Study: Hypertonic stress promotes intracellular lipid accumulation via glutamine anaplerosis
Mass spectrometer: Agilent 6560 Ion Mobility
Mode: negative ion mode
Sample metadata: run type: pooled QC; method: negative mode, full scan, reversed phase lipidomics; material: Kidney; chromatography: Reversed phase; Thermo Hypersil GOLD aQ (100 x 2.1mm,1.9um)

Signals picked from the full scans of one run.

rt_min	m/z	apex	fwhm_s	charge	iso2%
14.94	816.614	4.2e5	16	1	-
14.94	705.676	1.7e5	8	1	16
14.94	777.732	3.7e4	9	1	-
14.96	763.717	4.2e4	17	1	24
14.99	710.630	4.9e4	7	1	-
14.99	742.575	4.4e4	11	1	-
14.99	768.591	4.2e4	12	1	-
14.99	803.749	3.1e4	25	1	-
15.01	684.615	3.3e4	7	1	-
15.01	165.041	2.9e4	7	-	-
15.01	239.059	2.8e4	7	-	-
15.03	678.605	8.4e4	9	1	15
15.03	645.561	3.8e4	7	1	-
15.04	652.589	6.5e4	7	1	-
15.06	744.586	3.3e4	10	1	-
15.11	818.629	2.6e6	12	1	13
15.11	792.613	7.3e5	12	1	13
15.11	1592.255	4.0e4	9	1	52
15.13	676.625	2.7e4	7	1	-
15.14	844.645	8.7e5	13	1	15
15.14	870.659	1.2e5	14	1	20
15.14	719.691	3.6e4	10	1	-
15.16	913.669	3.1e4	26	-	-
15.16	650.610	3.0e4	8	1	-
15.18	886.653	3.7e5	16	1	17
15.18	1631.302	7.9e4	9	1	54
15.18	1657.318	3.1e4	10	1	60
15.19	857.676	4.1e6	10	1	14
15.19	860.642	7.3e5	12	1	16
15.19	925.663	1.2e5	17	1	18
15.19	1670.349	6.3e4	9	1	63
15.19	1605.287	5.1e4	9	1	57
15.19	1673.323	3.6e4	10	1	57
15.21	912.665	5.3e4	25	-	-
15.21	835.623	3.0e4	21	-	-
15.21	797.653	3.0e4	13	1	-
15.23	1221.820	1.1e5	7	1	29
15.23	1644.334	8.2e4	8	1	57
15.23	1175.814	3.4e4	7	1	31
15.24	831.661	2.7e6	12	1	14
15.24	899.648	7.8e4	15	1	17
15.24	1618.313	3.1e4	7	1	57
15.24	883.692	3.1e4	23	1	-
15.24	775.752	2.7e4	11	1	-
15.26	808.623	3.5e4	13	1	-
15.32	756.593	9.8e5	8	1	-
15.32	782.608	4.2e5	11	1	-
15.32	824.585	3.5e4	9	1	-
15.32	1569.266	3.3e4	10	1	67
15.36	692.621	2.2e6	9	1	12
15.36	646.615	4.3e4	9	1	-
15.37	666.605	2.2e6	7	1	11
15.37	620.599	5.3e4	7	1	-
15.37	165.019	3.5e4	14	-	-
15.39	791.750	4.5e4	17	1	22
15.41	784.622	3.4e5	10	1	15
15.41	732.591	5.3e4	8	1	65
15.41	1018.741	3.0e4	7	1	-
15.42	758.607	8.9e5	9	1	14
15.42	817.639	1.1e5	7	-	-
15.42	239.060	3.0e4	6	-	-
15.44	843.656	1.5e5	8	-	-
15.46	850.633	4.9e4	7	1	-
15.46	787.754	3.5e4	9	1	63
15.52	717.713	1.1e5	10	1	18
15.54	826.633	2.2e5	10	1	15
15.57	856.689	8.2e5	7	-	-
15.57	800.618	4.2e5	11	1	14
15.57	924.675	3.8e4	7	-	-
15.57	810.682	3.6e4	7	1	-
15.62	747.723	8.8e4	9	1	19
15.62	860.687	5.3e4	16	1	-
15.62	770.607	2.8e4	10	1	-
15.66	712.646	5.4e4	6	1	-
15.66	984.741	2.7e4	9	1	-
15.69	680.620	1.9e5	6	1	12
15.69	834.667	3.3e4	15	1	-
15.74	871.685	5.8e4	22	-	-
15.76	678.641	3.9e4	8	1	-
15.76	845.794	2.7e4	22	1	-
15.79	845.674	3.6e5	14	-	-
15.79	761.736	2.7e4	11	1	-
15.81	1009.747	2.8e4	11	1	-
15.87	810.639	5.4e4	7	1	-
15.87	986.758	3.9e4	8	1	-
15.89	784.624	2.8e5	8	1	-
15.91	960.744	5.0e4	7	1	25
15.91	720.653	3.1e4	13	1	-
15.97	112.985	1.2e5	527	-	-
15.97	684.609	3.5e4	6	1	45
15.97	711.627	3.2e4	7	1	-
15.99	694.638	2.6e6	6	1	11
15.99	648.632	4.9e4	6	1	-
15.99	762.624	4.6e4	6	1	-
16.02	786.639	1.8e5	9	1	15
16.02	833.797	3.1e4	18	1	-
16.04	914.684	1.5e5	14	1	18
16.04	885.707	7.7e4	19	1	19
16.05	872.676	3.2e5	16	1	16
16.05	898.690	3.2e4	15	1	-
16.09	846.661	8.1e5	18	1	15
16.09	888.670	1.8e5	22	1	17
16.09	927.678	1.3e5	20	1	18
16.09	1661.350	3.1e4	13	1	54
16.10	859.692	3.3e6	18	1	14
16.10	1674.380	5.3e4	13	1	57
16.10	1004.768	3.7e4	7	1	-
16.14	759.760	8.2e4	11	1	-
16.17	828.649	2.2e5	8	1	17
16.20	820.644	1.1e5	25	1	15
16.20	789.770	5.7e4	10	1	23
16.20	1011.763	3.2e4	9	1	36
16.20	1037.779	2.7e4	11	1	-
16.27	980.768	3.2e4	10	1	-
16.29	954.753	6.2e4	8	1	22
16.39	988.774	3.1e4	9	1	-
16.59	938.758	6.4e4	8	1	-
16.60	1039.794	3.1e4	8	1	-
16.67	801.807	4.6e4	13	1	-
16.72	596.527	1.1e5	5	1	-
16.72	832.608	2.8e4	55	1	-
16.74	982.784	1.3e5	8	1	23
16.74	831.816	3.0e4	12	1	-
17.18	1371.932	7.5e4	14	1	-
17.20	1397.947	7.1e4	14	1	-
17.20	1424.967	3.0e4	15	-	-
17.20	843.853	2.7e4	14	1	-
17.22	916.701	6.0e4	16	1	20
17.25	1423.962	3.6e4	15	-	-
17.25	900.706	2.7e4	18	-	-
17.30	874.691	9.5e4	32	1	17
17.63	1425.979	1.5e5	20	1	-
17.63	473.282	4.3e4	26	1	-
17.63	1452.999	3.4e4	28	-	-
17.65	1399.964	2.4e5	20	1	39
17.68	1451.994	4.2e4	28	-	-
17.76	1373.947	3.8e4	23	1	-
17.91	248.973	1.9e5	378	-	-
18.05	593.409	3.3e4	154	-	-
18.10	473.282	4.2e4	185	-	-
18.16	1454.010	6.2e4	14	1	47
18.20	1427.995	1.9e5	14	1	41
18.21	1401.979	8.1e4	29	1	35
18.83	1456.026	4.4e4	28	-	-
18.88	1457.031	3.9e4	27	-	-
18.94	1431.015	3.7e4	32	1	-
19.04	1403.994	4.6e4	32	1	-
19.75	1174.035	2.9e4	9	1	-
20.83	113.061	2.9e4	513	-	-
22.79	810.527	3.4e4	13	1	-
22.81	872.637	2.8e4	15	1	-
22.82	844.606	4.3e4	16	1	17
22.84	788.545	2.5e5	18	1	14
22.84	816.575	2.9e4	16	1	-
22.86	666.510	2.8e4	24	-	-
22.87	158.976	6.0e4	33	1	-
22.87	760.513	4.2e4	18	1	-
23.34	130.966	3.8e4	25	-	-
23.37	174.956	4.0e4	25	1	3
23.45	180.973	3.1e4	30	-	-
